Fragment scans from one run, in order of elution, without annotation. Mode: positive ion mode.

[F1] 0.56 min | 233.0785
mz <- c(90.9492, 95.0508, 99.0457, 112.0774, 113.9654, 130.9809, 131.9762, 148.9899, 156.1042, 171.9818, 174.9714, 181.0859, 187.0892, 188.1213, 193.9330, 199.0968, 207.0319, 233.0823)
intensity <- c(18, 12, 26, 13, 50, 11, 21, 18, 15, 21, 11, 15, 14, 14, 11, 13, 22, 100)

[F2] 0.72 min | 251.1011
mz <- c(81.0711, 89.0612, 95.0506, 97.0660, 103.0404, 107.0871, 116.9674, 121.0398, 125.0976, 139.0521, 167.0718, 183.0150, 193.0003, 197.1193, 211.0100, 234.1148, 235.1073, 251.1003)
intensity <- c(3, 3, 4, 3, 5, 3, 3, 6, 3, 3, 2, 2, 4, 3, 3, 2, 18, 100)

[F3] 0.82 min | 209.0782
mz <- c(95.0504, 109.0662, 123.0442, 135.0819, 149.0598, 149.0979, 151.0748, 167.0702, 169.0197, 183.0159, 187.0302, 187.0473, 192.1049, 192.9981, 203.9384, 205.0404, 205.0586, 209.0815)
intensity <- c(8, 12, 9, 8, 24, 9, 12, 96, 12, 12, 52, 20, 11, 12, 10, 22, 32, 100)

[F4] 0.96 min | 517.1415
mz <- c(125.0979, 185.0148, 203.0259, 221.0370, 246.9981, 265.0097, 302.0508, 327.1122, 345.1215, 346.0360, 346.1317, 347.0466, 353.0718, 371.0832, 372.0942, 373.0912, 389.0939, 390.1028)
intensity <- c(7, 6, 26, 14, 7, 16, 7, 17, 55, 9, 11, 5, 14, 100, 22, 5, 36, 8)

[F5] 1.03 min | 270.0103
mz <- c(114.0915, 246.9944, 265.0050, 266.0078)
intensity <- c(8, 36, 100, 10)

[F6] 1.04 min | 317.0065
mz <- c(121.9662, 123.9646, 216.1234, 265.0095, 270.9471, 270.9746, 271.9763, 272.0483, 272.9765, 293.9593, 293.9907, 294.9932, 295.9882)
intensity <- c(6, 8, 12, 4, 5, 92, 19, 4, 9, 4, 100, 19, 11)

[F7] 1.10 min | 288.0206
mz <- c(84.0821, 111.0455, 123.0441, 130.0987, 135.0440, 139.0406, 151.0406, 182.1562, 184.1719, 228.1626, 230.0842, 246.9943, 265.0048, 266.0124, 267.0051, 270.0150, 271.1232, 283.0204)
intensity <- c(6, 7, 24, 7, 30, 20, 9, 21, 8, 7, 7, 39, 100, 9, 7, 10, 7, 9)

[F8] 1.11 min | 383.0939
mz <- c(114.0927, 140.0698, 184.0757, 185.0421, 191.0320, 195.0101, 205.0403, 220.0734, 221.0426, 221.0810, 246.9972, 265.0051, 266.0128, 305.1599, 342.0742, 359.0511, 360.0844, 365.1608)
intensity <- c(12, 52, 10, 100, 13, 10, 12, 10, 76, 40, 27, 73, 12, 14, 41, 18, 33, 9)

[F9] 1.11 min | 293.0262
mz <- c(246.9944, 265.0050, 266.0081, 267.0010, 270.0107, 270.9747, 272.0435, 283.0155, 288.0209)
intensity <- c(32, 100, 10, 5, 4, 23, 4, 9, 6)

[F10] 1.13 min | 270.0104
mz <- c(103.0404, 114.0929, 133.0860, 246.9943, 247.9971, 265.0049, 266.0079)
intensity <- c(4, 9, 4, 42, 4, 100, 10)

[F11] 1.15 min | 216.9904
mz <- c(81.0712, 84.9609, 93.0712, 95.0506, 95.0869, 99.0455, 109.0663, 111.0819, 153.0928, 154.1247, 158.1174, 172.1330, 181.0985, 194.9433, 195.9460, 199.1082, 212.9563, 216.9903)
intensity <- c(9, 11, 12, 13, 11, 12, 10, 8, 13, 16, 23, 24, 27, 100, 8, 21, 9, 83)

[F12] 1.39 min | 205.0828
mz <- c(81.0711, 83.0503, 93.0710, 95.0506, 105.0714, 107.0871, 109.0662, 123.0820, 131.0870, 146.0601, 147.0416, 147.0823, 148.0468, 149.0959, 161.0982, 178.0521, 188.0731, 205.0862)
intensity <- c(4, 4, 4, 6, 5, 6, 7, 6, 5, 13, 90, 6, 8, 21, 4, 7, 17, 100)

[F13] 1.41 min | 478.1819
mz <- c(113.0724, 115.0881, 159.0762, 160.0806, 176.1027, 177.1084, 303.0913)
intensity <- c(11, 5, 100, 7, 69, 6, 5)

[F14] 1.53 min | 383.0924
mz <- c(107.0873, 125.0603, 127.0404, 139.0742, 140.0699, 151.0774, 162.0677, 185.0436, 215.0334, 220.0735, 221.0778, 233.0444, 234.1266, 252.1339, 265.0090, 324.2205, 335.7821, 338.2133)
intensity <- c(7, 5, 7, 21, 100, 5, 5, 7, 8, 26, 39, 12, 30, 94, 6, 8, 6, 6)

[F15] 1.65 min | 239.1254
mz <- c(89.0602, 95.0495, 99.0445, 109.0649, 123.0805, 125.0599, 135.0802, 163.0749, 165.0908, 177.0906, 179.1064, 181.0496, 181.0855, 195.1040, 221.1201, 223.0955, 223.1357, 239.1290)
intensity <- c(12, 19, 24, 13, 15, 10, 14, 11, 10, 12, 10, 13, 21, 14, 14, 19, 10, 100)

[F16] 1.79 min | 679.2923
mz <- c(95.0859, 123.0820, 139.0405, 140.1069, 141.1105, 156.1401, 158.1175, 182.0572, 183.1130, 185.0808, 197.0807, 198.0840, 201.1232, 202.1462, 209.0807, 307.1587, 325.1643, 326.1676)
intensity <- c(11, 11, 7, 86, 8, 6, 66, 9, 17, 46, 100, 14, 49, 6, 9, 18, 70, 18)

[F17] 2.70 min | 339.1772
mz <- c(93.0713, 95.0496, 95.0859, 97.0651, 99.0444, 107.0859, 109.0650, 111.0806, 114.0915, 123.0804, 125.0961, 135.0804, 137.0596, 149.0235, 149.0979, 153.0910, 279.1614, 339.1756)
intensity <- c(4, 6, 5, 5, 10, 5, 8, 7, 9, 6, 5, 5, 5, 5, 4, 7, 5, 100)

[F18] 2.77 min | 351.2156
mz <- c(95.0860, 99.0444, 107.0858, 109.0650, 121.0397, 123.0805, 125.0961, 135.0806, 149.0959, 153.0910, 209.1200, 236.1392, 293.1723, 333.1725, 333.2109, 335.1634, 335.1979, 351.2197)
intensity <- c(9, 17, 10, 12, 13, 13, 10, 9, 9, 11, 10, 13, 22, 13, 11, 13, 9, 100)

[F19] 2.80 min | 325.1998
mz <- c(76.0399, 81.0712, 93.0703, 95.0506, 95.0859, 99.0444, 107.0858, 109.0651, 109.1014, 123.0805, 125.0962, 137.0597, 181.0494, 211.0754, 251.2003, 261.0417, 291.1061, 325.2042)
intensity <- c(8, 8, 7, 7, 11, 12, 9, 8, 9, 8, 8, 7, 7, 10, 7, 11, 7, 100)

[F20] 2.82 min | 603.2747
mz <- c(227.0584, 245.0694, 246.0728, 263.0799, 264.0832, 415.1635, 416.1669)
intensity <- c(13, 75, 8, 48, 6, 100, 25)

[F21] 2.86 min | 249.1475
mz <- c(81.0704, 93.0704, 95.0495, 95.0859, 107.0858, 109.0662, 109.1027, 133.1028, 135.0805, 145.1010, 153.0698, 163.1116, 173.0960, 189.1273, 191.1064, 231.1414, 233.1533, 249.1505)
intensity <- c(12, 13, 23, 14, 14, 13, 13, 12, 11, 17, 12, 24, 12, 13, 15, 13, 13, 100)

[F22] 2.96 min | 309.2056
mz <- c(81.0704, 85.0653, 93.0703, 95.0859, 99.0444, 99.0808, 105.0338, 107.0858, 109.0651, 119.0857, 121.1013, 123.0805, 125.0961, 133.1012, 135.0804, 283.0258, 291.2001, 309.2096)
intensity <- c(64, 52, 68, 55, 82, 69, 100, 89, 78, 59, 68, 68, 73, 55, 53, 58, 65, 65)

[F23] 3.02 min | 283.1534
mz <- c(85.0300, 95.0508, 95.0871, 97.0664, 99.0457, 101.0614, 107.0872, 109.0665, 121.0303, 137.0982, 163.1142, 165.0912, 177.0914, 205.1257, 223.1365, 247.1372, 265.1482, 283.1575)
intensity <- c(34, 36, 33, 28, 74, 32, 28, 27, 34, 33, 28, 100, 44, 43, 72, 51, 85, 93)

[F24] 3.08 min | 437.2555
mz <- c(81.0705, 93.0703, 95.0506, 95.0860, 97.0653, 99.0455, 107.0858, 109.0650, 111.0808, 123.0806, 125.0963, 133.1013, 135.0805, 149.0961, 167.0702, 201.1149, 419.2475, 437.2530)
intensity <- c(2, 2, 2, 3, 2, 3, 3, 3, 2, 3, 4, 2, 2, 2, 2, 3, 4, 100)

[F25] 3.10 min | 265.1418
mz <- c(81.0704, 93.0703, 95.0496, 95.0869, 99.0444, 107.0858, 109.0650, 109.1014, 111.0807, 119.0857, 121.1012, 123.0805, 145.1011, 147.1168, 149.0960, 233.1143, 249.1483, 265.1411)
intensity <- c(30, 34, 32, 37, 49, 37, 29, 38, 32, 34, 32, 36, 34, 30, 31, 32, 31, 100)

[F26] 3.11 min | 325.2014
mz <- c(81.0712, 93.0713, 95.0495, 95.0859, 99.0444, 107.0858, 109.0651, 111.0807, 119.0856, 123.0805, 125.0961, 133.1013, 135.0804, 137.0597, 145.1012, 289.1842, 307.1956, 325.2049)
intensity <- c(35, 38, 33, 34, 72, 45, 56, 35, 32, 54, 44, 32, 33, 40, 32, 34, 37, 100)

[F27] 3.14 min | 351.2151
mz <- c(85.0653, 93.0713, 95.0496, 95.0869, 99.0444, 107.0858, 109.0649, 121.1012, 123.0806, 125.0961, 133.1010, 149.0961, 153.0909, 235.0938, 251.1290, 293.1775, 333.2102, 351.2201)
intensity <- c(3, 3, 4, 3, 7, 4, 6, 3, 5, 4, 3, 4, 4, 5, 4, 5, 4, 100)

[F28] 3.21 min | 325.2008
mz <- c(76.0399, 81.0704, 93.0703, 95.0496, 95.0859, 99.0444, 107.0858, 109.0650, 109.1014, 111.0807, 119.0856, 121.1013, 123.0820, 125.0961, 133.1012, 137.0596, 181.0494, 325.2043)
intensity <- c(63, 61, 56, 42, 64, 72, 56, 57, 49, 40, 43, 46, 47, 51, 41, 50, 42, 100)

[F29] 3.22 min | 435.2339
mz <- c(93.0713, 95.0494, 95.0859, 99.0444, 107.0857, 109.0663, 123.0807, 125.0962, 135.0805, 139.0750, 149.0958, 153.0910, 167.0701, 181.0494, 245.1374, 377.2322, 417.2233, 419.2452)
intensity <- c(45, 48, 47, 68, 54, 50, 58, 75, 45, 50, 43, 44, 100, 75, 60, 84, 69, 44)

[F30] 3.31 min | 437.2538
mz <- c(81.0712, 93.0703, 95.0497, 95.0870, 97.0652, 99.0445, 107.0858, 109.0651, 111.0807, 123.0807, 125.0962, 135.0804, 139.0749, 149.0982, 167.0699, 245.1421, 419.2426, 437.2508)
intensity <- c(3, 3, 3, 4, 4, 4, 4, 4, 3, 3, 6, 3, 3, 2, 3, 4, 3, 100)

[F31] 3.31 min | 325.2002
mz <- c(76.0399, 81.0704, 93.0703, 95.0496, 95.0860, 99.0444, 107.0494, 107.0870, 109.0651, 109.1014, 119.0857, 121.1013, 123.0805, 125.0961, 131.0508, 133.1013, 147.1167, 325.2045)
intensity <- c(67, 57, 59, 43, 62, 70, 95, 63, 60, 47, 52, 50, 60, 49, 46, 42, 47, 100)

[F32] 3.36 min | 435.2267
mz <- c(93.0702, 95.0495, 95.0859, 97.0662, 107.0858, 109.0650, 111.0818, 123.0805, 125.0976, 148.0604, 149.0961, 165.0909, 167.0700, 177.0912, 181.0497, 207.1024, 377.2309, 417.2285)
intensity <- c(57, 54, 65, 57, 51, 68, 50, 66, 79, 81, 50, 50, 88, 92, 58, 56, 100, 54)

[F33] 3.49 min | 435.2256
mz <- c(81.0704, 93.0704, 95.0860, 99.0455, 105.0702, 107.0871, 109.0652, 109.1027, 123.0820, 125.0977, 149.0981, 153.0908, 165.0906, 167.0701, 319.1508, 335.1819, 377.2315, 419.2836)
intensity <- c(52, 56, 57, 51, 37, 67, 48, 40, 64, 61, 46, 43, 38, 100, 63, 44, 89, 82)

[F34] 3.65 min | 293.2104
mz <- c(81.0704, 93.0703, 95.0869, 99.0444, 105.0701, 107.0858, 109.0650, 109.1014, 119.0856, 121.1013, 123.0805, 125.0960, 127.1117, 133.1011, 147.1167, 149.0959, 159.1168, 275.2046)
intensity <- c(75, 74, 77, 53, 60, 99, 59, 57, 73, 61, 68, 68, 54, 76, 53, 68, 58, 100)

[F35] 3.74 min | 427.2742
mz <- c(81.0704, 83.0505, 93.0703, 95.0495, 95.0859, 99.0444, 105.0702, 107.0858, 109.0651, 123.0806, 125.0962, 127.0754, 133.1011, 135.0805, 145.1011, 201.1147, 275.1322, 427.2714)
intensity <- c(65, 68, 85, 51, 59, 94, 51, 89, 83, 48, 67, 45, 64, 46, 44, 49, 45, 100)

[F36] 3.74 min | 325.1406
mz <- c(76.0399, 81.0704, 85.0653, 93.0703, 95.0859, 107.0494, 107.0858, 109.1013, 121.1013, 125.0961, 133.0647, 133.1011, 137.0597, 177.0545, 178.0622, 191.0698, 251.2001, 289.1786)
intensity <- c(54, 64, 78, 57, 72, 90, 69, 61, 44, 54, 85, 74, 52, 68, 65, 46, 100, 66)

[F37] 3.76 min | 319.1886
mz <- c(81.0704, 85.0653, 93.0703, 95.0495, 95.0859, 105.0702, 107.0859, 109.0650, 109.1015, 121.1013, 123.0807, 125.0961, 133.1012, 135.0802, 149.0960, 159.1166, 303.1998, 319.1874)
intensity <- c(9, 8, 8, 6, 9, 6, 11, 7, 6, 6, 6, 9, 7, 6, 7, 7, 6, 100)

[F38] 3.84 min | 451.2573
mz <- c(177.0881, 178.0922, 207.0986, 208.1019, 253.1402, 283.1508, 284.1537, 301.1615, 329.1926)
intensity <- c(100, 8, 76, 9, 12, 41, 6, 8, 6)

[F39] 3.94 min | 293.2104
mz <- c(81.0704, 91.0546, 93.0703, 95.0859, 99.0444, 99.0808, 105.0702, 107.0858, 109.1014, 119.0857, 121.1013, 123.0820, 125.0962, 133.1012, 147.1167, 151.1116, 233.1327, 275.2046)
intensity <- c(90, 71, 88, 96, 94, 66, 80, 99, 77, 65, 72, 72, 60, 72, 59, 65, 63, 100)

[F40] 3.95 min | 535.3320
mz <- c(93.0703, 95.0495, 99.0444, 107.0858, 109.0652, 123.0806, 125.0961, 137.0596, 149.0962, 227.1270, 251.1246, 309.1667, 335.1819, 379.2089, 419.2458, 477.2869, 517.3190, 535.3298)
intensity <- c(5, 5, 4, 5, 4, 5, 7, 7, 4, 4, 4, 6, 6, 5, 5, 4, 5, 100)

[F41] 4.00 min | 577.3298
mz <- c(83.0497, 89.0602, 97.0652, 107.0871, 123.0806, 125.0962, 139.0752, 141.0911, 149.0980, 363.2148, 379.2089, 419.2421, 437.2529, 461.2490, 463.2669, 519.3050, 521.3090, 577.3350)
intensity <- c(5, 7, 6, 6, 7, 11, 6, 7, 5, 5, 5, 6, 7, 7, 12, 5, 8, 100)

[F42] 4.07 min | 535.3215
mz <- c(81.0704, 93.0704, 95.0495, 95.0859, 107.0857, 123.0805, 125.0961, 133.1013, 137.0596, 149.0960, 173.0809, 335.1822, 373.1855, 379.2096, 393.2286, 419.2462, 477.2887, 517.3215)
intensity <- c(52, 59, 56, 47, 67, 49, 93, 45, 63, 56, 100, 83, 46, 62, 47, 59, 50, 47)

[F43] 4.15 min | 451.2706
mz <- c(81.0705, 93.0702, 95.0495, 95.0859, 99.0444, 107.0858, 109.0649, 109.1014, 119.0857, 123.0805, 125.0961, 139.0502, 149.0960, 165.0908, 193.1200, 227.1265, 351.2135, 451.2732)
intensity <- c(12, 16, 13, 16, 17, 19, 13, 15, 12, 18, 20, 12, 12, 13, 13, 16, 15, 100)

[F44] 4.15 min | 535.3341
mz <- c(81.0703, 93.0702, 95.0859, 99.0445, 107.0857, 109.1015, 111.0806, 121.1015, 125.0962, 133.1011, 137.0598, 149.0961, 309.1691, 335.1833, 379.2070, 419.2437, 477.2837, 535.3296)
intensity <- c(6, 6, 7, 5, 8, 5, 5, 5, 9, 6, 5, 6, 5, 8, 6, 7, 7, 100)

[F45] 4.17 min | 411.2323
mz <- c(81.0704, 83.0505, 93.0713, 95.0495, 95.0870, 99.0444, 107.0870, 109.0650, 109.1014, 119.0857, 121.1027, 123.0805, 125.0961, 145.1011, 147.1186, 149.0960, 240.1592, 411.2344)
intensity <- c(21, 14, 24, 16, 21, 28, 31, 18, 19, 15, 19, 18, 25, 17, 15, 18, 29, 100)

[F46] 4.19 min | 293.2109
mz <- c(81.0704, 93.0703, 95.0495, 95.0859, 99.0807, 107.0857, 109.1014, 119.0856, 121.1012, 125.0961, 133.1010, 151.1115, 165.1272, 177.0544, 259.1729, 277.1479, 277.1841, 277.2203)
intensity <- c(82, 94, 96, 82, 66, 92, 68, 61, 78, 59, 62, 100, 74, 82, 72, 94, 72, 82)

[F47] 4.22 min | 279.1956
mz <- c(81.0704, 91.0546, 93.0702, 95.0859, 105.0701, 107.0857, 109.0650, 109.1014, 119.0856, 121.1013, 133.1011, 147.1167, 157.1011, 175.1115, 193.1223, 211.0752, 261.1888, 279.1986)
intensity <- c(60, 41, 40, 82, 53, 43, 50, 54, 36, 41, 100, 36, 35, 57, 54, 59, 52, 82)

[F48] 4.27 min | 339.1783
mz <- c(81.0712, 93.0704, 95.0870, 97.0652, 107.0858, 109.0651, 109.1027, 119.0856, 121.1014, 123.0806, 125.0963, 139.0752, 149.0597, 153.0907, 285.1847, 303.2004, 321.2055, 339.1774)
intensity <- c(7, 5, 6, 4, 7, 4, 4, 5, 5, 4, 4, 5, 8, 5, 4, 5, 5, 100)

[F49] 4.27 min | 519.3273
mz <- c(81.0713, 83.0497, 83.0869, 93.0713, 95.0871, 99.0456, 105.0714, 107.0871, 109.0651, 109.1028, 111.0820, 121.1014, 123.0821, 125.0962, 133.1012, 143.1067, 149.0981, 184.0761)
intensity <- c(61, 44, 75, 51, 52, 80, 46, 100, 65, 45, 61, 49, 49, 96, 46, 48, 59, 65)

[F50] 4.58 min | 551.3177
mz <- c(81.0704, 93.0703, 95.0859, 99.0445, 107.0859, 109.0652, 109.1015, 111.0805, 119.0872, 123.0422, 123.0819, 125.0962, 149.0960, 163.1140, 184.0731, 193.1237, 227.1307, 551.3137)
intensity <- c(34, 36, 31, 39, 49, 28, 34, 26, 27, 27, 32, 55, 30, 25, 44, 26, 25, 100)

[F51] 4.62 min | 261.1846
mz <- c(81.0704, 93.0704, 95.0859, 105.0701, 107.0858, 109.1014, 119.0856, 121.1027, 131.0856, 133.1028, 135.0805, 135.1167, 145.1011, 147.1166, 159.1167, 183.1165, 201.1276, 201.1636)
intensity <- c(27, 34, 52, 32, 33, 100, 32, 28, 18, 39, 17, 20, 27, 22, 43, 18, 15, 27)

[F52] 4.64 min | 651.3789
mz <- c(81.0704, 89.0602, 93.0704, 97.1013, 107.0858, 109.0650, 109.1015, 123.0417, 123.0805, 125.0962, 133.1010, 149.0233, 189.1135, 193.0494, 227.1270, 237.0754, 249.0753, 335.1812)
intensity <- c(51, 48, 55, 65, 68, 45, 56, 45, 43, 96, 45, 94, 63, 100, 85, 70, 51, 70)

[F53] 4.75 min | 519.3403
mz <- c(81.0705, 93.0701, 95.0495, 95.0859, 97.0650, 107.0857, 109.0649, 109.1014, 119.0857, 121.1013, 123.0807, 125.0959, 133.1012, 135.0803, 145.1009, 147.1164, 149.0961, 519.3356)
intensity <- c(13, 12, 9, 15, 8, 15, 9, 13, 9, 10, 9, 16, 10, 8, 8, 10, 9, 100)

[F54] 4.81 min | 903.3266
mz <- c(83.0497, 95.0507, 109.0662, 119.0870, 123.0821, 125.0976, 131.0871, 135.0820, 195.1044, 230.2481, 387.1300, 405.1401, 433.1354, 447.1518, 447.3563, 465.1638, 493.1469, 525.1844)
intensity <- c(100, 9, 8, 8, 8, 9, 7, 7, 15, 15, 8, 8, 8, 9, 7, 10, 14, 9)

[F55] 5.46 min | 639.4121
mz <- c(89.0602, 95.0859, 109.1014, 137.1323, 184.0731, 561.3965, 639.4082)
intensity <- c(6, 5, 5, 5, 22, 100, 29)

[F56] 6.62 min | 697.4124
mz <- c(573.4329, 574.4366, 617.4590, 618.4622, 619.4669)
intensity <- c(28, 6, 100, 43, 6)

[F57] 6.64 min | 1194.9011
mz <- c(101.0975, 115.1119, 117.0926, 173.1534, 174.1593, 175.1349, 231.1986, 233.1775, 334.0246, 447.3560)
intensity <- c(17, 84, 46, 100, 6, 5, 13, 6, 4, 16)

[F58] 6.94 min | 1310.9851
mz <- c(99.0814, 101.0970, 115.0765, 115.1118, 117.0925, 173.1533, 174.1587, 175.1348, 231.1988, 447.3471)
intensity <- c(5, 6, 6, 67, 45, 100, 11, 11, 11, 19)

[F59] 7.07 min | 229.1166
mz <- c(95.0869, 106.0404, 109.1025, 110.0716, 122.0714, 146.0728, 147.0682, 147.0804, 148.0885, 149.0840, 161.0821, 163.0978, 175.1478, 187.0976, 188.0934, 188.1080, 189.1134, 190.1110)
intensity <- c(8, 10, 6, 10, 10, 7, 41, 15, 12, 11, 9, 8, 7, 31, 13, 100, 14, 7)

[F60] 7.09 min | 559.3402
mz <- c(95.0495, 127.0211, 128.9229, 149.0956, 183.0839, 188.9768, 204.9538, 222.9643, 223.9675, 261.0168, 279.0268, 280.0298, 281.0226, 335.0893)
intensity <- c(7, 7, 8, 5, 4, 4, 11, 75, 4, 5, 100, 13, 7, 18)

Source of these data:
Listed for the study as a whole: Homo sapiens, environmental samples
Mass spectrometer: Orbitrap (Q-Exactive)
Study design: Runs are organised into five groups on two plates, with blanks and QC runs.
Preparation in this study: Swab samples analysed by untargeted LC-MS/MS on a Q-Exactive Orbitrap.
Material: swab
